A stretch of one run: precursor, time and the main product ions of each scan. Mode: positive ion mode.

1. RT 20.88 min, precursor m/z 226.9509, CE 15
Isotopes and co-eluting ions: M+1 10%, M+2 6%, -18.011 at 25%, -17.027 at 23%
[192.904, 473]
[172.924, 418]
[169.924, 382]
[167.874, 527]
[154.061, 345]
[150.910, 332]
[149.906, 525]
[147.913, 1000]
[138.893, 891]
[130.910, 326]

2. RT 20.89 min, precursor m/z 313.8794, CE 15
[261.828, 644]
[255.877, 695]
[244.826, 780]
[216.902, 712]
[212.880, 1000]
[189.844, 559]
[189.835, 521]
[187.831, 912]
[175.875, 525]
[171.853, 880]

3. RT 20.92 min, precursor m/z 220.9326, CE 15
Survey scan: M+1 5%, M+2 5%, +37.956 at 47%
[147.676, 933]
[111.105, 1000]

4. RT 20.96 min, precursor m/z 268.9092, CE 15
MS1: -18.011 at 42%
[252.948, 649]
[228.885, 895]
[224.917, 491]
[210.878, 842]
[209.876, 1000]
[202.912, 544]
[185.900, 526]
[181.862, 667]
[136.922, 631]
[116.110, 486]

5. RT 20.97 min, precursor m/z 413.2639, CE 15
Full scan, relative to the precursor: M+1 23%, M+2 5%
[340.841, 704]
[329.801, 591]
[322.798, 667]
[311.835, 685]
[304.759, 685]
[301.142, 833]
[283.844, 611]
[263.794, 593]
[235.231, 1000]
[210.877, 593]

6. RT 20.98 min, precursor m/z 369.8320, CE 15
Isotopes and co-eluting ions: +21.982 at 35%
[312.803, 982]
[311.835, 768]
[309.797, 911]
[295.878, 500]
[282.806, 500]
[263.861, 643]
[251.821, 1000]
[244.795, 679]
[239.180, 964]
[155.011, 607]

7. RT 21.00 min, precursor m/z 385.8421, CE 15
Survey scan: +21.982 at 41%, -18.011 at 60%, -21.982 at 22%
[326.802, 737]
[320.818, 631]
[304.799, 597]
[298.800, 1000]
[297.853, 684]
[278.840, 754]
[262.148, 877]
[242.255, 930]
[203.057, 667]
[157.938, 562]

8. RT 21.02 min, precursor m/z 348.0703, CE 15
[311.835, 118]
[280.089, 127]
[271.843, 111]
[269.953, 141]
[269.847, 127]
[266.840, 149]
[248.828, 314]
[222.844, 274]
[204.832, 1000]
[136.065, 235]

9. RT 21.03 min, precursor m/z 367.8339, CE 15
[309.791, 282]
[229.838, 254]
[212.039, 402]
[211.879, 418]
[204.835, 1000]
[192.980, 287]
[181.940, 451]
[181.064, 287]
[136.063, 279]
[127.034, 295]

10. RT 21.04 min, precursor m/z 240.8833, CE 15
[196.950, 709]
[195.821, 936]
[180.973, 1000]
[164.945, 613]
[150.916, 709]
[136.904, 613]
[134.118, 641]
[133.910, 730]
[133.903, 592]
[127.044, 677]

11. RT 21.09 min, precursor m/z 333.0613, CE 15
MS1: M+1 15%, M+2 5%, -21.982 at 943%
[317.845, 491]
[269.848, 736]
[256.853, 671]
[254.836, 736]
[250.830, 1000]
[236.852, 736]
[219.859, 752]
[209.875, 540]
[172.931, 638]
[168.924, 573]

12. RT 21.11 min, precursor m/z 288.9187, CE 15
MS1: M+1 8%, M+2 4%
[270.127, 716]
[230.879, 1000]
[229.871, 506]
[216.875, 358]
[212.867, 667]
[210.876, 533]
[210.869, 829]
[206.824, 444]
[193.867, 593]
[132.905, 370]

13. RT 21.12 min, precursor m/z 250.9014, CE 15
[210.937, 553]
[206.074, 426]
[201.933, 489]
[193.911, 1000]
[177.898, 447]
[167.908, 447]
[161.083, 894]
[152.178, 786]
[134.917, 447]
[132.905, 528]

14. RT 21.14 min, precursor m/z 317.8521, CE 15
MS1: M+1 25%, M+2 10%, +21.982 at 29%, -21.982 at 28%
[280.833, 519]
[278.867, 330]
[235.854, 264]
[230.072, 283]
[194.885, 264]
[187.866, 340]
[184.828, 274]
[170.932, 490]
[136.060, 1000]
[120.005, 377]

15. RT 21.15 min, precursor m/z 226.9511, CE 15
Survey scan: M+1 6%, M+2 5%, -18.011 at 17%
[206.867, 485]
[194.909, 1000]
[189.868, 545]
[168.871, 606]
[167.916, 727]
[156.886, 628]
[153.914, 576]
[150.914, 455]
[132.908, 868]
[132.900, 926]

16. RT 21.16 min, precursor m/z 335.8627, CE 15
[252.819, 841]
[252.074, 619]
[249.828, 556]
[234.867, 540]
[224.913, 667]
[217.859, 540]
[206.898, 937]
[205.837, 619]
[172.059, 1000]
[134.917, 603]

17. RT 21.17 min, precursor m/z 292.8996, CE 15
[276.897, 1000]
[250.842, 520]
[235.826, 760]
[233.863, 720]
[226.880, 620]
[215.826, 820]
[207.882, 500]
[204.833, 780]
[172.863, 620]
[159.948, 640]

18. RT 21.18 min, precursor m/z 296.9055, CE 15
[260.844, 179]
[228.888, 156]
[209.879, 343]
[209.872, 272]
[200.876, 200]
[189.867, 1000]
[171.858, 818]
[169.864, 156]
[144.870, 183]
[116.935, 298]

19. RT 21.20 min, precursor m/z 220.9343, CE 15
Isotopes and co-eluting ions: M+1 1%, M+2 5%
[203.908, 344]
[184.924, 258]
[163.798, 573]
[150.913, 243]
[149.999, 401]
[138.911, 298]
[133.911, 1000]
[132.905, 759]
[112.904, 258]
[111.894, 358]

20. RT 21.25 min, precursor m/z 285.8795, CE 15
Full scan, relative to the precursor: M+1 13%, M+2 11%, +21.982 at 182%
[230.846, 149]
[229.870, 101]
[227.883, 686]
[226.901, 191]
[210.872, 135]
[209.872, 1000]
[190.847, 98]
[189.118, 118]
[153.849, 98]
[132.903, 98]

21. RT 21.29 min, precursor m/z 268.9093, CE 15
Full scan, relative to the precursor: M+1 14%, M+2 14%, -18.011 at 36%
[223.873, 355]
[210.882, 651]
[205.859, 237]
[193.873, 269]
[191.867, 376]
[187.886, 301]
[180.920, 709]
[171.859, 1000]
[136.878, 365]
[119.038, 398]

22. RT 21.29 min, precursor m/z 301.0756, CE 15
[299.189, 540]
[258.895, 382]
[229.895, 573]
[192.865, 544]
[173.054, 540]
[171.224, 382]
[134.941, 371]
[133.961, 382]
[132.112, 472]
[128.873, 1000]

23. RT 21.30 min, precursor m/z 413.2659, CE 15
[357.806, 651]
[355.800, 924]
[327.801, 714]
[306.819, 920]
[287.815, 810]
[284.941, 746]
[284.761, 587]
[281.809, 651]
[265.810, 1000]
[248.989, 762]

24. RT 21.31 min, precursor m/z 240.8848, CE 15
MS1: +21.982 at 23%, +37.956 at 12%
[190.930, 511]
[180.919, 1000]
[180.857, 355]
[173.869, 867]
[161.124, 733]
[155.892, 422]
[155.856, 889]
[150.916, 733]
[136.919, 663]
[123.893, 349]

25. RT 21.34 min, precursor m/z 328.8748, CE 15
[287.856, 670]
[270.844, 595]
[269.836, 550]
[252.853, 510]
[250.827, 1000]
[241.838, 469]
[226.901, 939]
[211.105, 657]
[205.844, 523]
[132.904, 657]

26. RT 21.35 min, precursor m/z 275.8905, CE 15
[202.050, 85]
[201.046, 1000]
[183.039, 32]
[173.055, 80]
[173.049, 71]
[171.037, 32]
[171.033, 30]
[154.077, 28]
[133.023, 37]
[111.869, 29]

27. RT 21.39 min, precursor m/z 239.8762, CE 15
[236.750, 1000]
[227.005, 319]
[205.874, 596]
[204.886, 377]
[161.066, 404]
[132.898, 447]
[102.926, 404]

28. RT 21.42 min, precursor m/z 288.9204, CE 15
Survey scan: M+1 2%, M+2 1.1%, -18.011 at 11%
[247.890, 746]
[229.871, 522]
[211.863, 626]
[202.889, 761]
[196.870, 776]
[189.865, 582]
[185.883, 552]
[138.916, 507]
[120.138, 1000]
[111.086, 597]

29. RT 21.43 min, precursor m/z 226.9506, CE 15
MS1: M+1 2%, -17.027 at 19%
[205.891, 849]
[186.883, 485]
[180.891, 636]
[168.202, 606]
[136.878, 1000]
[132.905, 485]
[121.088, 849]
[120.955, 541]

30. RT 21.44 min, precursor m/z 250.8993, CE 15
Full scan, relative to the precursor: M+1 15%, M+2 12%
[192.077, 813]
[189.059, 475]
[183.799, 627]
[172.860, 627]
[167.072, 881]
[165.923, 458]
[155.865, 441]
[150.916, 1000]
[149.908, 661]
[133.913, 813]

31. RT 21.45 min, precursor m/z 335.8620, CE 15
[307.868, 1000]
[277.793, 736]
[275.761, 679]
[224.912, 744]
[189.871, 792]
[171.860, 679]
[140.986, 547]
[132.903, 585]
[114.916, 566]
[107.987, 585]

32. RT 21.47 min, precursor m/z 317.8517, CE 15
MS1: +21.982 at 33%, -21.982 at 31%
[285.965, 265]
[261.774, 310]
[249.832, 248]
[225.121, 354]
[217.850, 257]
[189.896, 1000]
[180.879, 274]
[132.905, 310]
[126.900, 434]
[109.010, 274]

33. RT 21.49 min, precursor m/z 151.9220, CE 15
[118.922, 1000]

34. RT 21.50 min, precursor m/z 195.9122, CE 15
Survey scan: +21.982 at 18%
[151.915, 525]
[140.960, 650]
[136.899, 498]
[120.953, 1000]

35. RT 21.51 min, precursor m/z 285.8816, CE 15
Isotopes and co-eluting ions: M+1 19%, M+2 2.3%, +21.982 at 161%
[274.083, 184]
[250.902, 181]
[245.891, 146]
[227.887, 287]
[211.871, 144]
[209.873, 1000]
[209.866, 178]
[192.872, 121]
[171.853, 108]
[128.871, 134]

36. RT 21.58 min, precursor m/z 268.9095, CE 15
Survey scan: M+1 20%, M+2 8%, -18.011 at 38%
[236.866, 714]
[228.092, 625]
[212.833, 393]
[209.039, 1000]
[208.888, 518]
[192.868, 911]
[169.085, 464]
[135.002, 353]
[127.882, 482]
[112.903, 821]

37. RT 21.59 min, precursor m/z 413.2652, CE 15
[377.767, 717]
[349.045, 660]
[309.801, 1000]
[306.765, 792]
[293.807, 755]
[265.801, 755]
[242.864, 679]
[220.885, 604]
[204.830, 604]
[172.861, 660]

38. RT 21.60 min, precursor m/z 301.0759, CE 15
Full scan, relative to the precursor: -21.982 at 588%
[256.867, 540]
[240.896, 483]
[211.889, 612]
[209.875, 1000]
[208.863, 490]
[172.861, 523]
[140.918, 555]
[136.061, 571]
[134.946, 571]
[128.875, 825]

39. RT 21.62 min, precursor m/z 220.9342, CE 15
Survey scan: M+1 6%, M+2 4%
[197.764, 391]
[190.999, 310]
[174.881, 368]
[173.871, 609]
[159.931, 494]
[150.916, 310]
[139.054, 333]
[133.911, 885]
[132.906, 276]
[120.132, 1000]

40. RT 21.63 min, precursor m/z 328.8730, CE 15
[270.849, 753]
[269.842, 783]
[252.838, 392]
[249.831, 1000]
[233.838, 372]
[232.830, 519]
[228.000, 401]
[194.881, 440]
[187.830, 372]
[183.845, 382]

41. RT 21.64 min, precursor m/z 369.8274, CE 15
[338.710, 562]
[286.188, 604]
[274.794, 771]
[264.793, 639]
[250.970, 1000]
[246.835, 771]
[225.181, 875]
[205.977, 625]
[195.878, 562]
[169.865, 601]

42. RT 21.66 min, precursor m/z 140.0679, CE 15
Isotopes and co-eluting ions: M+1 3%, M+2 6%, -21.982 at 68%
[137.890, 1000]
[110.729, 655]

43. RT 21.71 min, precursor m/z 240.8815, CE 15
[202.082, 1000]
[144.455, 359]
[133.916, 693]
[120.957, 862]

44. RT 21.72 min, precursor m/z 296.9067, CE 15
[235.872, 246]
[227.884, 163]
[210.898, 204]
[210.886, 264]
[210.869, 262]
[186.080, 197]
[173.868, 160]
[171.859, 1000]
[171.854, 203]
[127.887, 408]

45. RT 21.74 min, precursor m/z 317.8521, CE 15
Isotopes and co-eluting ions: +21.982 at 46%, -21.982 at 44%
[284.899, 745]
[278.861, 464]
[258.827, 1000]
[257.856, 530]
[217.843, 629]
[216.872, 546]
[194.922, 580]
[184.045, 530]
[144.931, 696]
[140.915, 580]

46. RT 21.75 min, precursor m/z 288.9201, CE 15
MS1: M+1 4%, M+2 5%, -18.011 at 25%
[264.190, 844]
[226.882, 609]
[212.868, 906]
[211.874, 650]
[210.870, 821]
[202.895, 686]
[200.890, 734]
[200.837, 641]
[175.876, 828]
[113.908, 1000]

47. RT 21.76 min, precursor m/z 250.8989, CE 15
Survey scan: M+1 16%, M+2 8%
[236.846, 338]
[219.940, 961]
[182.913, 416]
[158.052, 493]
[152.081, 389]
[149.902, 636]
[147.940, 1000]
[133.912, 870]
[132.901, 744]
[124.990, 325]

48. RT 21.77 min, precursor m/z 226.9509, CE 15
[185.119, 567]
[170.901, 703]
[170.866, 616]
[166.072, 703]
[151.195, 757]
[146.913, 703]
[132.969, 622]
[132.903, 533]
[125.842, 919]
[118.904, 1000]

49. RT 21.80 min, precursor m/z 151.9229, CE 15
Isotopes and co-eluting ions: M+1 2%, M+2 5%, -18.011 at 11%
[124.253, 692]
[124.054, 1000]
[121.215, 539]
[115.581, 383]
[107.773, 440]

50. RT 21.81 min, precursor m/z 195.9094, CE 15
[184.822, 389]
[162.875, 611]
[155.091, 1000]
[151.152, 833]
[145.861, 444]
[119.970, 472]
[108.084, 556]

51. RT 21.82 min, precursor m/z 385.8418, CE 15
[349.792, 714]
[329.813, 1000]
[294.800, 953]
[283.815, 857]
[265.802, 905]
[262.800, 714]
[258.851, 786]
[228.854, 929]
[220.833, 810]
[174.036, 786]

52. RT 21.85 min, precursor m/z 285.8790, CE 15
[268.980, 169]
[254.972, 161]
[250.904, 251]
[227.887, 448]
[212.893, 198]
[210.876, 244]
[209.878, 447]
[209.870, 1000]
[194.905, 152]
[128.051, 227]

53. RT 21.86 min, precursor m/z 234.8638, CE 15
[222.105, 242]
[198.931, 232]
[177.055, 293]
[168.924, 305]
[151.923, 549]
[150.916, 232]
[149.911, 1000]
[118.073, 268]

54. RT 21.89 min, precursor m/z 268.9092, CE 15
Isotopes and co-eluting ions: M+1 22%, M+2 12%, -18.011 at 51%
[209.875, 1000]
[208.879, 616]
[206.922, 707]
[159.922, 671]
[153.091, 580]
[144.080, 544]
[142.120, 743]
[125.056, 562]
[119.036, 616]
[118.938, 671]

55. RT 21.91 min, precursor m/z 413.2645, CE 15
[378.831, 773]
[344.815, 954]
[338.795, 691]
[293.826, 756]
[292.794, 625]
[288.788, 790]
[265.802, 1000]
[204.831, 756]
[140.074, 855]
[113.963, 756]

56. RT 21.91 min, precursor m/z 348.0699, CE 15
[287.855, 130]
[272.847, 101]
[266.841, 186]
[266.832, 161]
[248.827, 221]
[233.858, 104]
[204.835, 1000]
[171.963, 127]
[158.899, 117]
[136.062, 536]

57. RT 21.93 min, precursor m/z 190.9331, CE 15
[169.954, 322]
[155.014, 182]
[152.906, 168]
[150.912, 315]
[135.042, 140]
[133.901, 231]
[132.906, 843]
[132.901, 317]
[111.894, 301]
[107.050, 1000]

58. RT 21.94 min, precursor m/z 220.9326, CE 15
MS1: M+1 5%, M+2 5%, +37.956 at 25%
[207.025, 424]
[176.123, 559]
[174.941, 796]
[168.920, 407]
[155.087, 491]
[151.922, 1000]
[150.908, 491]
[139.888, 746]
[133.926, 661]
[133.913, 441]

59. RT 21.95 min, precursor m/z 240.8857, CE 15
[226.837, 840]
[192.985, 520]
[188.078, 400]
[187.894, 500]
[176.227, 520]
[149.908, 520]
[144.928, 480]
[133.916, 640]
[132.906, 1000]
[130.933, 400]

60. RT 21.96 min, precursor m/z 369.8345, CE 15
[318.839, 508]
[310.797, 853]
[288.853, 541]
[287.854, 1000]
[264.801, 574]
[207.027, 475]
[205.867, 574]
[177.065, 688]
[159.067, 656]
[114.981, 639]

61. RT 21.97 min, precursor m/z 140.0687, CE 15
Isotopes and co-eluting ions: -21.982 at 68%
[118.470, 1000]

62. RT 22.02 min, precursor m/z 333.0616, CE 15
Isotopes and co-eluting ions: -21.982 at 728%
[254.845, 548]
[251.827, 534]
[249.840, 849]
[220.891, 616]
[189.837, 466]
[183.933, 589]
[180.903, 1000]
[169.048, 521]
[136.010, 589]
[112.916, 425]

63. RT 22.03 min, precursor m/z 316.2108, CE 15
[300.314, 552]
[299.829, 531]
[236.839, 633]
[218.963, 490]
[204.896, 654]
[171.858, 522]
[171.855, 1000]
[140.925, 546]
[124.956, 531]
[104.990, 552]

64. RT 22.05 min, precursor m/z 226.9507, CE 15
[213.094, 639]
[192.909, 639]
[166.935, 806]
[152.900, 528]
[150.913, 556]
[149.989, 660]
[149.903, 833]
[146.903, 667]
[135.906, 722]
[132.901, 1000]

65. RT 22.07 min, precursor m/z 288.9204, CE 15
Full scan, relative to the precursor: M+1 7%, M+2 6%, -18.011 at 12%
[230.903, 655]
[229.873, 1000]
[227.831, 655]
[215.834, 709]
[211.873, 973]
[211.865, 672]
[172.864, 961]
[172.859, 630]
[136.906, 836]
[112.920, 800]

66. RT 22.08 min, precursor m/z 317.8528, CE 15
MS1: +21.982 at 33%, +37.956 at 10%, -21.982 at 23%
[296.867, 354]
[287.853, 367]
[258.882, 468]
[253.827, 430]
[212.922, 1000]
[200.929, 684]
[196.870, 342]
[196.075, 392]
[195.870, 405]
[127.871, 367]

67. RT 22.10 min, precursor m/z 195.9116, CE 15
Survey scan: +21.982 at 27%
[185.143, 469]
[161.100, 500]
[156.889, 594]
[150.094, 750]
[142.906, 1000]
[138.961, 531]
[132.906, 688]
[106.956, 656]

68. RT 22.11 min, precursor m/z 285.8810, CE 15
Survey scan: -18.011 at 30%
[250.899, 164]
[248.877, 110]
[245.890, 159]
[229.874, 213]
[227.886, 429]
[212.872, 166]
[211.869, 157]
[209.874, 1000]
[209.868, 216]
[207.862, 109]

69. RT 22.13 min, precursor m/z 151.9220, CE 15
[145.978, 1000]
[132.082, 350]
[132.057, 350]
[106.027, 825]

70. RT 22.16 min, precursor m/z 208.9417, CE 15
[192.934, 481]
[167.915, 333]
[151.899, 284]
[150.913, 345]
[149.908, 412]
[149.903, 247]
[132.911, 150]
[132.905, 1000]

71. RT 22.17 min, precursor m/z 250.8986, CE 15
[212.917, 811]
[208.860, 487]
[200.922, 487]
[151.919, 1000]
[149.910, 648]
[144.905, 865]
[133.916, 538]
[132.907, 432]
[118.923, 595]
[111.924, 567]

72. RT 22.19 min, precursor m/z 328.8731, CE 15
[311.834, 382]
[288.848, 385]
[287.848, 490]
[270.852, 362]
[269.839, 945]
[249.835, 1000]
[231.838, 372]
[217.841, 349]
[132.903, 395]
[112.920, 261]

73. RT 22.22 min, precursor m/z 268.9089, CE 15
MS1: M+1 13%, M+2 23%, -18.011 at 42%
[241.883, 477]
[209.878, 527]
[209.872, 1000]
[192.870, 526]
[185.082, 453]
[173.876, 503]
[173.870, 440]
[155.861, 489]
[149.904, 428]
[112.900, 404]

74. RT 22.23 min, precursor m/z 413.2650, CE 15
[413.260, 1000]
[387.435, 636]
[373.291, 685]
[357.013, 702]
[327.807, 718]
[315.815, 702]
[311.838, 636]
[302.048, 653]
[279.936, 979]
[265.803, 799]

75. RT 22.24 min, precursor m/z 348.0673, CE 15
[307.860, 537]
[266.837, 845]
[257.830, 525]
[249.836, 574]
[208.917, 626]
[204.836, 828]
[204.831, 742]
[188.834, 559]
[136.064, 1000]
[118.920, 515]

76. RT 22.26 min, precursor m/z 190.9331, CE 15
[168.928, 285]
[167.941, 154]
[151.914, 226]
[135.045, 427]
[134.894, 232]
[133.903, 184]
[133.131, 154]
[133.105, 202]
[132.906, 1000]
[107.048, 341]

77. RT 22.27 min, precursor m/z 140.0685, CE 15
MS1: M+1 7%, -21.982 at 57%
[119.156, 934]
[115.626, 1000]

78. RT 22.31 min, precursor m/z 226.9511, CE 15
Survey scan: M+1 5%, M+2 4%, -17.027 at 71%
[185.048, 788]
[161.930, 788]
[151.922, 1000]
[105.035, 455]

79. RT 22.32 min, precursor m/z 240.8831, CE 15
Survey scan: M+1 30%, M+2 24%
[205.862, 424]
[200.115, 727]
[185.882, 1000]
[183.073, 939]

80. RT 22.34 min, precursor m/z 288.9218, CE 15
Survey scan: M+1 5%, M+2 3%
[249.825, 546]
[229.872, 1000]
[217.943, 606]
[210.874, 765]
[174.869, 541]
[143.910, 623]
[136.061, 492]
[132.904, 475]
[128.870, 721]
[115.055, 656]

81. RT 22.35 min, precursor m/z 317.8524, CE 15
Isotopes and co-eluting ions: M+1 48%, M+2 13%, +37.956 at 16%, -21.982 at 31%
[285.790, 562]
[242.827, 484]
[236.876, 438]
[232.084, 516]
[215.827, 1000]
[215.081, 422]
[214.884, 516]
[198.872, 438]
[197.874, 562]
[172.862, 516]

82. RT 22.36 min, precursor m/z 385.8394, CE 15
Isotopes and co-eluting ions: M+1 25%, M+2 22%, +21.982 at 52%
[349.840, 833]
[320.300, 530]
[316.817, 515]
[295.888, 515]
[277.838, 1000]
[274.814, 500]
[266.812, 803]
[265.806, 818]
[211.855, 667]
[171.841, 515]

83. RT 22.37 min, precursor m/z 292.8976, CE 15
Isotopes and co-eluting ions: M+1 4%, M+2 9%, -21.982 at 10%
[255.875, 929]
[250.845, 964]
[245.894, 679]
[225.889, 750]
[209.878, 929]
[192.867, 643]
[186.880, 607]
[172.883, 1000]
[171.053, 750]
[128.872, 839]

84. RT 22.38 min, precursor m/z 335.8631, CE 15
[292.897, 571]
[279.864, 875]
[279.113, 554]
[259.867, 714]
[248.840, 821]
[242.880, 571]
[229.881, 821]
[206.900, 679]
[178.971, 554]
[171.859, 1000]

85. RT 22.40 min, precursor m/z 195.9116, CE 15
[154.085, 610]
[152.050, 708]
[143.929, 585]
[140.960, 390]
[139.952, 366]
[138.950, 854]
[116.931, 512]
[107.063, 1000]
[105.054, 951]
[104.949, 437]

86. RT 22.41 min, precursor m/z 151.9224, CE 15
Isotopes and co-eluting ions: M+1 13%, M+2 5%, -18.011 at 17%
[137.103, 788]
[112.153, 697]
[107.710, 1000]

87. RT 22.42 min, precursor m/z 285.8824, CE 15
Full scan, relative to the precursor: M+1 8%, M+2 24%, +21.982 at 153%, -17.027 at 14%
[227.884, 110]
[227.879, 58]
[211.868, 46]
[210.881, 75]
[209.873, 1000]
[192.876, 76]
[192.866, 78]
[191.093, 67]
[158.873, 49]
[125.941, 60]

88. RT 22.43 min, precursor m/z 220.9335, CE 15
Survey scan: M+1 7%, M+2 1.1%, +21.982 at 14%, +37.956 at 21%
[178.985, 394]
[166.079, 423]
[162.902, 437]
[160.907, 366]
[151.911, 310]
[148.906, 394]
[134.907, 578]
[133.916, 493]
[132.905, 1000]
[130.898, 310]

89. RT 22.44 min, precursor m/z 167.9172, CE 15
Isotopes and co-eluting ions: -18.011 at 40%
[138.967, 764]
[133.903, 488]
[123.068, 297]
[116.934, 167]
[116.929, 1000]

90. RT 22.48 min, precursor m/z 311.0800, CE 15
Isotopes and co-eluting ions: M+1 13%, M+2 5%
[252.900, 83]
[250.900, 181]
[245.891, 75]
[232.837, 93]
[227.883, 112]
[211.875, 80]
[211.867, 104]
[210.878, 190]
[210.870, 84]
[209.872, 1000]

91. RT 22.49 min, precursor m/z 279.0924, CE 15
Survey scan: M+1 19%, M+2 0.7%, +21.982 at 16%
[279.091, 600]
[202.049, 133]
[201.046, 1000]
[183.033, 55]
[173.051, 150]
[171.040, 35]
[171.035, 97]
[154.079, 44]
[128.060, 43]
[116.931, 47]

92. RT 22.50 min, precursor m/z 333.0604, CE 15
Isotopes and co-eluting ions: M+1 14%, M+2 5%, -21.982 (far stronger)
[290.865, 578]
[277.829, 605]
[274.843, 859]
[257.832, 1000]
[250.833, 605]
[249.831, 608]
[188.842, 561]
[186.836, 620]
[150.916, 732]
[142.086, 578]

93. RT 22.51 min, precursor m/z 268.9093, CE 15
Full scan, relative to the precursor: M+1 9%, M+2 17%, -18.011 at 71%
[252.944, 623]
[212.880, 574]
[207.882, 656]
[205.826, 1000]
[193.906, 524]
[192.899, 524]
[192.878, 787]
[192.870, 508]
[148.901, 459]
[132.906, 459]

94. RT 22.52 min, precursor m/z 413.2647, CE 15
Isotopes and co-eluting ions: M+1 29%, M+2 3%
[357.808, 675]
[355.769, 812]
[329.852, 538]
[305.817, 562]
[283.954, 450]
[281.800, 1000]
[244.144, 712]
[209.996, 550]
[204.836, 488]
[144.991, 575]

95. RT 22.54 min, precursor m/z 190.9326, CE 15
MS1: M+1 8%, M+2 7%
[184.926, 441]
[170.916, 452]
[152.897, 280]
[135.043, 1000]
[132.906, 849]
[132.900, 344]
[130.908, 688]
[109.002, 355]
[107.050, 602]
[104.956, 333]

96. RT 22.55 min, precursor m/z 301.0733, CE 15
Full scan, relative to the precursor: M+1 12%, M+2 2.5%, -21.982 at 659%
[248.003, 402]
[240.877, 361]
[236.842, 423]
[229.863, 722]
[227.886, 386]
[209.873, 1000]
[192.870, 495]
[177.049, 392]
[156.869, 361]
[144.931, 351]

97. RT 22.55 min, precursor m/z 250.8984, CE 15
[211.876, 768]
[202.090, 534]
[194.114, 1000]
[178.912, 928]
[176.796, 428]
[165.071, 643]
[151.922, 929]
[150.912, 625]
[149.910, 964]
[116.056, 464]

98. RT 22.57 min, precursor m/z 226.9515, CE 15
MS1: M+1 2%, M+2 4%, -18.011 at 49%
[167.947, 273]
[156.889, 537]
[153.182, 170]
[152.918, 236]
[149.906, 1000]
[146.918, 214]
[141.072, 199]
[136.901, 167]
[134.894, 177]
[132.908, 742]

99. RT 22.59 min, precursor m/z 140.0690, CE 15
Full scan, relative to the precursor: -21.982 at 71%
[133.489, 827]
[113.755, 1000]
[112.150, 517]

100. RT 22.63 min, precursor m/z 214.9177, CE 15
[175.966, 921]
[140.914, 776]
[112.925, 1000]
[111.179, 679]

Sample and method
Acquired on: Waters SYNAPT G2-S
